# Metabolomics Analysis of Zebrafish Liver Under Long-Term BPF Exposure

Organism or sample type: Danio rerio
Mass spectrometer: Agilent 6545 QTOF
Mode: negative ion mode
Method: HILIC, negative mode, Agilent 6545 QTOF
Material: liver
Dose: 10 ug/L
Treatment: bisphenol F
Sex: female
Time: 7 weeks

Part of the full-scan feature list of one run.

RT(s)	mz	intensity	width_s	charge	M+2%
15	119.0	1.2e4	12	-	-
34	119.0	1.3e4	12	-	-
38	171.0	5.8e2	16	-	-
38	157.1	4.6e2	4	-	-
39	115.1	8.2e2	33	-	-
42	84.0	8.7e2	25	-	-
43	89.0	5.0e2	16	-	-
45	104.0	1.2e3	19	-	-
45	336.9	7.4e2	15	-	-
46	96.0	7.0e2	28	-	-
46	83.0	6.9e2	18	-	-
46	154.9	4.7e2	14	-	-
47	249.0	4.5e4	27	1	-
47	208.9	6.6e2	14	-	-
48	166.1	2.8e3	21	-	-
48	173.0	2.4e3	15	-	-
48	157.1	5.4e2	12	-	-
49	77.0	7.8e2	28	-	-
50	116.9	1.1e3	17	-	-
50	169.1	6.8e2	17	-	-
54	509.3	7.4e4	4	1	4
54	865.5	6.9e4	5	1	11
54	507.3	1.3e3	5	-	-
54	525.3	6.7e2	7	-	-
55	473.3	7.8e3	7	1	5
55	279.2	5.3e3	7	1	-
55	339.2	3.7e3	6	1	-
55	747.5	2.5e3	5	1	-
55	773.5	2.3e3	5	1	27
55	771.5	1.4e3	5	1	-
55	309.2	9.1e2	9	-	-
55	489.3	9.0e2	6	-	-
55	337.2	8.2e2	6	-	-
55	535.3	8.1e2	7	-	-
55	745.5	6.3e2	4	-	-
55	769.5	5.6e2	4	-	-
55	795.5	5.0e2	4	-	-
56	265.1	7.6e3	7	1	-
56	311.2	6.3e3	7	1	-
56	325.2	5.9e3	7	1	-
56	321.2	4.3e3	6	1	-
56	297.2	2.3e3	7	1	-
56	434.2	2.0e3	6	1	-
56	388.2	8.3e2	6	-	-
56	590.4	7.3e2	6	-	-
56	743.5	5.1e2	4	-	-
57	605.4	7.8e3	5	1	-
57	309.3	5.9e3	4	1	11
57	229.1	5.2e3	5	1	-
57	362.2	2.9e3	7	1	-
57	337.3	1.8e3	8	1	-
57	408.2	1.7e3	7	1	-
57	355.3	1.1e3	6	-	-
57	719.5	1.0e3	6	1	-
57	386.2	8.6e2	6	-	-
57	370.0	7.7e2	7	-	-
57	591.4	6.8e2	8	-	-
57	497.3	5.7e2	6	-	-
58	327.2	3.1e5	6	1	12
58	281.3	2.2e5	7	1	18
58	883.5	6.1e4	5	1	-
58	834.5	2.1e4	5	1	14
58	806.5	1.1e4	5	1	25
58	513.3	9.2e3	6	1	-
58	305.2	2.8e3	6	1	-
58	307.3	2.6e3	7	1	-
58	331.3	2.4e3	7	-	-
58	909.6	2.2e3	6	1	-
58	832.5	1.6e3	5	1	-
58	305.2	1.3e3	6	1	-
58	907.5	1.3e3	5	1	-
58	911.6	1.1e3	5	-	-
58	357.3	1.1e3	6	-	-
58	869.5	9.2e2	8	-	-
58	905.5	9.1e2	5	1	-
58	315.2	7.6e2	6	-	-
58	820.5	6.9e2	5	-	-
58	860.5	6.7e2	5	-	-
58	349.3	6.0e2	7	-	-
58	360.2	5.8e2	5	-	-
59	279.2	1.8e5	7	1	-
59	255.2	1.7e5	7	1	1
59	301.2	9.2e4	6	1	15
59	881.5	4.6e4	5	1	-
59	253.2	1.3e4	7	1	-
59	277.2	8.7e3	8	1	-
59	855.5	6.2e3	5	1	-
59	857.5	3.4e3	6	1	17
59	879.5	3.1e3	6	1	-
59	454.2	2.1e3	6	1	-
59	267.2	1.9e3	9	-	-
59	275.2	1.5e3	7	1	17
59	343.2	8.5e2	5	-	-
59	325.2	7.9e2	7	-	-
59	654.3	6.6e2	4	-	-
59	903.5	6.5e2	6	-	-
59	527.3	5.3e2	7	-	-
60	241.2	1.4e3	9	-	-
60	269.2	8.6e2	7	-	-
60	270.2	7.8e2	5	-	-
60	378.2	6.8e2	7	-	-
60	297.2	6.7e2	8	-	-
60	555.3	5.6e2	6	-	-
60	271.2	5.4e2	7	-	-
61	515.3	6.7e4	6	1	4
61	293.2	4.6e4	6	1	2
61	429.4	9.5e3	6	1	5
61	227.2	3.6e3	8	1	-
61	697.3	3.5e3	4	1	-
61	251.2	8.3e2	7	-	-
61	536.5	6.6e2	6	-	-
61	317.2	5.7e2	5	-	-
61	236.1	5.7e2	4	-	-
61	483.3	5.1e2	6	-	-
62	822.5	1.1e3	7	-	-
62	501.3	5.3e2	10	-	-
62	784.5	5.2e2	5	-	-
62	313.1	4.8e2	11	-	-
63	199.2	1.0e3	7	-	-
63	239.1	9.3e2	9	-	-
63	812.5	4.9e2	6	-	-
64	762.5	4.2e4	7	1	-
64	790.5	2.3e4	7	1	18
64	764.5	1.6e4	7	1	12
64	788.5	1.2e4	7	1	-
64	736.5	7.0e3	6	1	19
64	786.5	6.4e3	7	1	-
64	938.6	2.7e3	8	1	-
64	746.5	2.5e3	7	-	-
64	920.6	2.3e3	8	1	-
64	940.6	2.2e3	8	1	24
64	914.6	2.2e3	8	1	-
64	814.5	1.2e3	7	1	-
64	918.6	1.2e3	7	1	-
64	760.5	1.2e3	7	1	-
64	916.6	1.1e3	7	1	-
64	776.5	1.1e3	7	1	-
64	750.5	5.5e2	7	-	-
65	866.6	3.5e5	7	1	20
65	840.5	7.3e4	7	1	26
65	892.6	6.3e4	7	1	-
65	890.6	3.0e4	7	1	-
65	894.6	2.9e4	6	1	11
65	850.6	2.1e4	7	1	-
65	844.6	1.7e4	7	1	-
65	864.5	1.4e4	7	1	-
65	846.6	1.0e4	7	1	11
65	852.6	7.7e3	7	1	16
65	824.5	4.7e3	8	1	-
65	912.5	4.1e3	8	1	-
65	848.6	3.5e3	8	1	-
65	880.6	3.3e3	7	1	-
65	816.5	3.2e3	9	1	-
65	876.6	3.1e3	7	1	-
65	878.6	2.3e3	7	1	-
65	888.5	1.7e3	7	1	-
65	828.6	1.4e3	8	1	-
65	834.6	1.0e3	8	1	-
65	248.1	7.9e2	8	-	-
65	545.3	7.4e2	6	-	-
65	862.5	6.3e2	9	-	-
65	778.5	5.7e2	7	-	-
66	820.6	1.0e5	7	1	6
66	818.6	3.6e4	7	1	-
66	804.6	6.3e3	6	1	18
66	802.6	2.2e3	7	1	-
66	874.6	1.7e3	8	1	-
66	826.6	1.7e3	8	1	-
66	794.6	1.3e3	7	1	-
66	830.6	8.6e2	7	1	-
66	838.5	8.5e2	9	1	-
66	832.6	7.3e2	8	1	-
67	157.1	9.9e3	6	1	-
67	171.1	5.8e3	6	1	-
67	364.2	5.2e2	7	-	-
68	143.1	1.4e3	7	-	-
68	165.0	1.1e3	6	-	-
68	545.3	1.1e3	6	-	-
68	92.0	6.7e2	43	-	-
70	531.3	1.2e6	8	1	7
70	529.3	5.4e3	14	1	-
70	143.1	2.3e3	6	-	-
70	183.0	6.1e2	19	-	-
71	113.0	1.7e4	5	-	-
71	498.3	1.1e4	7	1	7
71	69.0	2.9e3	5	-	-
71	114.9	1.2e3	11	-	-
72	763.6	3.4e3	7	1	13
73	220.1	3.8e3	7	-	-
73	185.0	1.8e3	7	-	-
74	129.1	1.1e3	6	-	-
74	182.0	9.8e2	6	-	-
74	262.1	9.2e2	5	-	-
75	524.3	1.0e4	5	1	11
75	129.1	4.9e3	6	-	-
75	610.4	3.4e3	5	1	25
75	619.3	1.9e3	6	1	-
75	568.3	1.8e3	4	1	-
75	568.3	1.3e3	6	1	-
75	279.2	1.2e3	6	-	-
75	506.3	1.0e3	4	-	-
75	484.3	8.6e2	4	-	-
75	486.3	7.5e2	4	-	-
75	481.2	5.7e2	9	-	-
76	584.4	4.3e4	4	1	1
76	628.3	3.7e4	5	1	13
76	480.3	1.2e4	4	1	-
76	566.3	3.7e3	5	1	-
76	617.3	2.3e3	5	-	-
76	612.3	1.9e3	5	1	-
76	599.3	1.2e3	5	-	-
76	608.4	1.2e3	5	-	-
76	437.3	1.0e3	4	-	-
76	597.3	9.7e2	4	-	-
76	352.3	7.2e2	20	-	-
76	606.3	6.7e2	4	-	-
77	556.3	3.9e5	4	1	3
77	582.3	7.7e4	5	1	-
77	580.3	3.1e4	4	1	-
77	540.3	2.3e4	4	1	-
77	409.2	8.7e3	4	1	-
77	452.3	8.2e3	4	1	-
77	602.3	7.0e3	5	1	20
77	570.3	4.2e3	4	-	-
77	103.0	4.0e3	5	-	-
77	547.3	3.4e3	5	1	-
77	478.3	3.1e3	5	-	-
77	435.2	2.2e3	5	-	-
77	564.3	1.8e3	4	-	-
77	115.1	1.8e3	5	-	-
77	237.1	1.5e3	9	-	-
77	242.1	9.4e2	7	-	-
77	213.1	9.3e2	4	-	-
77	433.2	8.4e2	5	-	-
77	121.0	6.4e2	17	-	-
78	514.3	3.8e4	4	1	4
78	91.0	1.3e4	44	-	-
78	228.0	2.2e3	4	-	-
78	134.0	1.0e3	3	-	-
78	75.0	9.6e2	36	-	-
78	101.1	8.9e2	5	-	-
78	238.1	5.3e2	6	-	-
79	125.9	5.3e2	28	-	-
80	84.0	1.8e3	17	-	-
80	89.0	6.0e2	5	-	-
80	215.1	5.4e2	13	-	-
81	169.1	1.0e3	10	-	-
82	184.1	4.9e2	12	-	-
83	705.3	2.2e3	12	1	23
83	214.0	5.7e2	7	-	-
84	173.0	1.3e3	13	-	-
85	742.4	5.7e2	14	-	-
87	560.9	5.8e2	23	-	-
90	105.9	5.1e2	34	-	-
92	339.9	1.5e3	97	-	-
94	194.9	1.3e3	29	-	-
95	157.1	5.9e2	30	-	-
97	143.1	6.4e2	30	-	-
101	337.9	4.2e3	133	1	-
101	840.5	1.3e3	12	-	-
101	818.5	1.1e3	11	1	-
102	866.5	5.4e3	12	1	-
102	325.2	1.2e3	26	-	-
102	101.0	8.6e2	9	-	-
102	894.6	8.0e2	12	1	-
102	258.9	6.7e2	10	-	-
102	844.6	5.5e2	11	1	-
103	820.6	3.1e3	11	1	14
103	762.5	7.4e2	12	1	-
103	136.0	6.8e2	15	-	-
103	203.9	5.2e2	10	-	-
103	205.9	4.9e2	11	-	-
104	531.3	4.8e4	8	1	5
104	134.0	9.0e2	11	-	-
104	869.6	5.4e2	10	-	-
105	113.0	1.9e3	13	-	-
105	311.2	1.7e3	20	1	-
105	242.0	9.4e2	8	-	-
105	790.5	7.0e2	12	1	-
105	850.6	6.3e2	11	-	-
105	893.6	5.7e2	11	-	-
105	846.6	5.7e2	13	-	-
106	249.0	9.9e4	18	1	-
106	166.1	7.9e3	12	1	-
106	97.0	7.0e2	12	-	-
106	238.1	6.2e2	8	-	-
106	199.0	6.2e2	12	-	-
107	114.9	5.6e3	12	-	-
107	116.9	3.4e3	13	1	-
107	183.0	1.4e3	14	-	-
107	115.0	9.7e2	6	-	-
107	101.0	8.5e2	8	-	-
107	293.2	7.9e2	19	-	-
107	297.2	7.8e2	26	-	-
107	87.0	7.5e2	10	-	-
107	763.6	6.6e2	8	-	-
107	256.2	4.7e2	47	-	-
108	228.0	1.2e4	5	1	-
108	237.1	2.8e3	5	1	19
108	238.1	7.0e2	5	-	-
108	136.0	7.0e2	6	-	-
109	582.3	1.7e4	4	1	-
109	584.4	9.2e3	4	1	-
109	524.3	6.5e3	5	1	-
109	628.3	4.0e3	4	1	17
109	602.3	2.0e3	4	-	-
109	566.3	1.4e3	4	-	-
109	435.3	1.0e3	4	-	-
109	545.3	9.6e2	4	-	-
110	514.3	1.7e5	4	1	4
110	556.3	1.6e5	4	1	2
110	547.3	1.3e4	4	1	-
110	540.3	1.0e4	4	1	-
110	480.3	9.5e3	4	1	-
110	452.3	9.1e3	4	-	-
110	580.3	8.3e3	5	1	-
110	617.3	5.5e3	4	-	-
110	619.3	4.6e3	4	-	-
110	409.2	4.2e3	4	-	-
110	129.0	3.1e3	4	-	-
110	478.3	2.7e3	4	-	-
110	498.3	2.1e3	4	-	-
110	101.1	2.1e3	4	-	-
110	99.0	8.1e2	4	-	-
110	85.0	6.5e2	4	-	-
110	466.3	5.9e2	9	-	-
111	121.0	4.3e4	4	-	-
111	91.0	1.1e4	118	-	-
111	117.1	3.6e3	3	-	-
111	568.3	2.2e3	4	-	-
111	275.6	1.7e3	4	-	-
111	215.1	1.2e3	4	-	-
111	190.1	7.1e2	4	-	-
112	210.0	7.8e2	5	-	-
112	578.3	6.0e2	5	-	-
112	123.9	4.8e2	154	-	-
113	134.0	2.5e3	5	-	-
113	134.0	1.5e3	6	-	-
114	280.1	2.2e3	7	1	-
114	89.0	6.2e2	12	-	-
115	465.3	1.0e3	8	-	-
117	556.4	1.0e3	8	1	-
117	143.1	6.7e2	47	-	-
119	177.0	1.5e3	9	-	-
119	408.0	5.4e2	8	-	-
119	499.3	5.3e2	6	-	-
120	234.1	3.3e3	9	1	-
120	87.0	7.7e2	22	-	-
121	145.0	5.5e3	9	1	-
121	127.0	6.5e2	10	-	-
123	498.3	3.4e3	10	1	-
125	157.1	5.6e2	18	-	-
125	672.3	5.2e2	9	-	-
127	111.0	1.6e3	9	-	-
127	115.1	7.4e2	33	-	-
128	194.9	1.6e3	41	-	-
128	85.0	5.3e2	16	-	-
128	258.9	4.8e2	36	-	-
130	83.0	1.5e3	13	-	-
131	323.1	5.1e2	9	-	-
132	210.0	1.6e3	11	-	-
132	87.0	6.1e2	63	-	-
132	539.3	5.9e2	17	-	-
133	111.0	2.1e3	8	-	-
134	185.0	1.1e3	11	-	-
134	85.0	5.8e2	27	-	-
135	208.9	5.7e2	33	-	-
136	103.0	3.7e3	12	-	-
137	336.9	6.0e2	39	-	-
138	87.0	8.6e2	10	-	-
141	173.0	1.9e3	36	-	-
141	537.2	5.5e2	14	-	-
147	195.0	2.0e3	10	-	-
149	126.9	6.3e2	8	-	-
153	273.1	5.9e2	10	-	-
154	147.0	6.8e2	8	-	-
155	236.0	1.3e3	15	-	-
155	220.1	4.8e2	21	-	-
161	357.1	7.2e2	17	-	-
162	115.1	6.8e2	24	-	-
163	89.0	8.7e2	10	-	-
163	187.0	4.8e2	24	-	-
166	221.0	2.0e3	14	-	-
167	117.0	1.4e3	17	-	-
168	144.0	4.8e2	15	-	-
169	266.1	8.3e2	13	-	-
170	166.0	6.1e3	13	1	6
170	134.0	5.5e3	12	-	-
170	157.1	6.2e2	55	-	-
170	143.1	5.9e2	14	-	-
171	263.0	2.0e3	14	-	-
175	89.0	1.4e3	12	-	-
176	91.0	8.7e2	13	-	-
180	196.0	7.6e3	6	-	-
180	89.0	3.5e3	5	-	-
182	210.0	9.1e3	16	1	-
182	143.1	5.6e2	17	-	-
183	115.1	7.6e2	80	-	-
183	180.0	5.3e2	19	-	-
184	89.0	1.1e4	4	-	-
